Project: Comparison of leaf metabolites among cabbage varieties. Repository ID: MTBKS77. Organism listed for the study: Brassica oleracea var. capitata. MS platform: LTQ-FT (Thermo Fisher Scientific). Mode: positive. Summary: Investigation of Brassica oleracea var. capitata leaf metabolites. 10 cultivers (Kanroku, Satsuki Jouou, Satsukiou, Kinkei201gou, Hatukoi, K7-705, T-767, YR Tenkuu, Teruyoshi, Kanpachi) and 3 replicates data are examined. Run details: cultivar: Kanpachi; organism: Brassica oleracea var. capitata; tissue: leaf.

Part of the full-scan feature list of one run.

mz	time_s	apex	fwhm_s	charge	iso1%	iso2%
541.267	3305	1.5e4	8	-	-	-
541.949	3305	1.4e4	18	-	-	-
235.168	3307	4.9e3	10	-	-	-
834.911	3309	3.2e4	16	-	-	-
551.330	3309	9.5e3	9	-	-	-
223.497	3309	7.8e3	19	-	-	-
540.597	3310	2.7e4	10	-	-	-
640.288	3310	2.3e4	13	-	-	-
307.988	3310	2.2e4	9	-	-	-
1080.222	3310	2.1e4	14	3	185	-
570.827	3310	2.0e4	22	-	-	-
1124.724	3310	1.9e4	37	-	-	-
1361.217	3310	1.8e4	14	2	98	-
608.275	3310	1.6e4	18	-	-	-
1101.555	3310	1.4e4	22	-	-	-
810.979	3310	1.0e4	22	-	-	-
1114.987	3310	7.1e3	18	-	-	-
1118.651	3310	6.8e3	16	-	-	-
811.877	3312	1.9e4	19	-	-	-
835.413	3312	1.3e4	13	-	-	-
818.436	3312	7.4e3	16	-	-	-
236.180	3315	5.0e3	24	-	-	-
818.335	3315	4.2e3	10	-	-	-
309.986	3317	1.6e4	16	-	-	-
1217.519	3317	8.0e3	24	-	-	-
812.922	3317	6.3e3	19	-	-	-
1123.055	3317	6.1e3	23	-	-	-
534.937	3318	1.9e4	15	-	-	-
1123.530	3318	7.8e3	8	-	-	-
267.951	3320	4.7e4	10	-	-	-
313.992	3320	1.6e4	13	-	-	-
811.482	3320	5.2e3	21	-	-	-
313.996	3320	3.3e3	10	-	-	-
376.034	3326	1.6e4	21	-	-	-
810.303	3326	5.4e3	15	-	-	-
310.994	3328	1.2e4	47	-	-	-
1100.602	3328	3.9e3	8	-	-	-
1218.614	3331	4.3e3	11	-	-	-
541.281	3336	4.0e4	8	-	-	-
811.901	3336	3.2e4	8	-	-	-
